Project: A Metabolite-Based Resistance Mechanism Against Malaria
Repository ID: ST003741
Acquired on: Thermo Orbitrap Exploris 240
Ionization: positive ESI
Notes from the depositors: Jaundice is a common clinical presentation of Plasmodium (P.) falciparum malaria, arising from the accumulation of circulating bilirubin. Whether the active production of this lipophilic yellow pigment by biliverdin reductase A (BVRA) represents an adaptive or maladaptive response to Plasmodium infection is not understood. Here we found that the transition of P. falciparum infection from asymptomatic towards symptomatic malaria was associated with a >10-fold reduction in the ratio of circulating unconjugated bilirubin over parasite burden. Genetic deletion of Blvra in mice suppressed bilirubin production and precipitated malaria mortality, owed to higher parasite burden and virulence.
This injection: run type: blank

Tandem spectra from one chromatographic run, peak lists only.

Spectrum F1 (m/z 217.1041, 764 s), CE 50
(195.9505 100%),
(129.7975 79%),
(67.0823 79%),
(48.9440 80%)

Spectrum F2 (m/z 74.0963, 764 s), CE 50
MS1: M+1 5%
(74.0964 100%),
(46.0651 11%)

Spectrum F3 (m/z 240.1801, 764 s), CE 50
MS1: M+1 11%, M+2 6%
(140.8814 96%),
(91.2264 100%),
(76.9467 87%),
(57.0543 90%),
(53.4433 78%)

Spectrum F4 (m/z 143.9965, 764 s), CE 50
(83.1153 33%),
(72.0809 100%),
(53.1249 32%)

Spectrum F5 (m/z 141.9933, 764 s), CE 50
(118.9671 100%),
(94.4638 91%),
(79.7417 78%),
(70.3340 81%),
(58.6741 72%),
(49.6074 68%)

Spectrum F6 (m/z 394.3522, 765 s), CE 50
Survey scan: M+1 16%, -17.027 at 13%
(352.2592 79%),
(112.9188 66%),
(89.0604 100%),
(64.0518 71%)

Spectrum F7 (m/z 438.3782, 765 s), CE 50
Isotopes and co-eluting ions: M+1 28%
(202.2906 72%),
(153.0719 71%),
(149.3488 89%),
(133.7071 92%),
(89.0600 100%),
(50.5689 77%)

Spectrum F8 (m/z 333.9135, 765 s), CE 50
(276.1872 31%),
(91.0543 100%),
(58.0651 31%)

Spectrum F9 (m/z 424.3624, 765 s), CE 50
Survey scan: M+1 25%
(190.0050 95%),
(144.6567 100%),
(138.6755 86%),
(130.4675 88%),
(100.7181 87%),
(82.6715 86%),
(68.7505 97%),
(54.5984 90%)

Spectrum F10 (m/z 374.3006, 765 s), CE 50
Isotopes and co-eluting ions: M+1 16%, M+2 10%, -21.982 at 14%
(312.4467 100%),
(247.7805 96%),
(130.2749 92%),
(94.9207 88%),
(91.0275 98%),
(82.1227 92%),
(76.1353 87%),
(70.3302 85%),
(68.1110 95%)

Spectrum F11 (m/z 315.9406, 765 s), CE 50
(287.2142 94%),
(285.5415 83%),
(285.5019 99%),
(252.9935 84%),
(159.5649 100%),
(122.6012 90%),
(102.2022 91%),
(65.2418 94%),
(57.2385 79%),
(55.1870 88%)

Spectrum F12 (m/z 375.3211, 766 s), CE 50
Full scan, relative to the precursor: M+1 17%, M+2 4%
(338.7584 92%),
(104.4716 94%),
(87.1855 99%),
(61.1045 100%)

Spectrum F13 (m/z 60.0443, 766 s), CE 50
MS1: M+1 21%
(60.0443 100%),
(43.0178 38%),
(42.0338 2%)

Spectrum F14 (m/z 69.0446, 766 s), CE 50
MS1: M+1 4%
(69.0446 100%),
(41.9493 8%),
(41.2348 9%),
(40.1276 9%)

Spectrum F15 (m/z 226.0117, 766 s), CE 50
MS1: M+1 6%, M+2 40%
(68.7393 99%),
(50.2382 100%)

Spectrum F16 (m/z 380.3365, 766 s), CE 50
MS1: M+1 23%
(181.9974 94%),
(88.9811 100%),
(71.8913 93%),
(56.0516 95%)

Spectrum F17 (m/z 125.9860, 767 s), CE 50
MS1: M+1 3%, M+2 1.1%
(108.0442 53%),
(84.9596 100%),
(55.9979 43%)

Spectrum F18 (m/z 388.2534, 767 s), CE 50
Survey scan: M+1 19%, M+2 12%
(354.9981 90%),
(83.9397 89%),
(77.2527 100%),
(60.5968 83%)

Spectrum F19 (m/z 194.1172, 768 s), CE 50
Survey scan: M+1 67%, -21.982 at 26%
(194.1176 64%),
(135.0441 100%),
(107.0494 21%),
(58.0651 35%)

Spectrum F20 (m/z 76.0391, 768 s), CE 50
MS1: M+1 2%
(76.0393 100%),
(46.7141 41%),
(41.8621 41%),
(40.7735 44%)

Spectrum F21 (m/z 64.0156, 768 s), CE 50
(57.4890 100%),
(45.2733 74%)

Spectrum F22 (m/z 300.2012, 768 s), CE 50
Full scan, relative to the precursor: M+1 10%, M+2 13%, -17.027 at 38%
(147.4255 90%),
(139.0265 96%),
(126.4878 88%),
(94.4876 96%),
(81.4126 81%),
(66.4630 100%)

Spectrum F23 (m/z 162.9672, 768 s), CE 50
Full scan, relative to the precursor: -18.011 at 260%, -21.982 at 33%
(76.1347 100%),
(61.6948 88%),
(52.5202 79%),
(49.3081 95%),
(47.5301 87%)

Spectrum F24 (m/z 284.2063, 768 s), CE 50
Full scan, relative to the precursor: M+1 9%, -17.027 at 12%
(225.0802 92%),
(130.4893 96%),
(112.7374 88%),
(65.7750 100%)

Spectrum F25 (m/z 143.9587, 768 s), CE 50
(137.5514 35%),
(99.1584 39%),
(72.0810 100%),
(60.0860 41%),
(58.5441 39%)

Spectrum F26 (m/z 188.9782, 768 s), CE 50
(160.7660 83%),
(121.9728 100%),
(108.8133 92%),
(108.3896 99%),
(87.1139 92%),
(42.9097 82%)

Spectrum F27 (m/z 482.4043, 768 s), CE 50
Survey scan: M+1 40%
(205.9764 94%),
(124.2868 98%),
(123.2229 99%),
(116.6814 99%),
(89.0597 94%),
(78.0909 80%),
(65.1985 100%),
(60.3842 99%)

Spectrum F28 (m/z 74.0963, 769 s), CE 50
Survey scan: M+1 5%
(74.0964 100%),
(46.0651 10%)

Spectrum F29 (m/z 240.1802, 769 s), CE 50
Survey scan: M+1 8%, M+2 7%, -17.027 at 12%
(51.4939 100%)

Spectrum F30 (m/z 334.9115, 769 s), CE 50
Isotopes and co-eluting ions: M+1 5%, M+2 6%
(272.4895 90%),
(224.2295 100%),
(138.1677 87%),
(105.8818 82%),
(75.6341 77%)
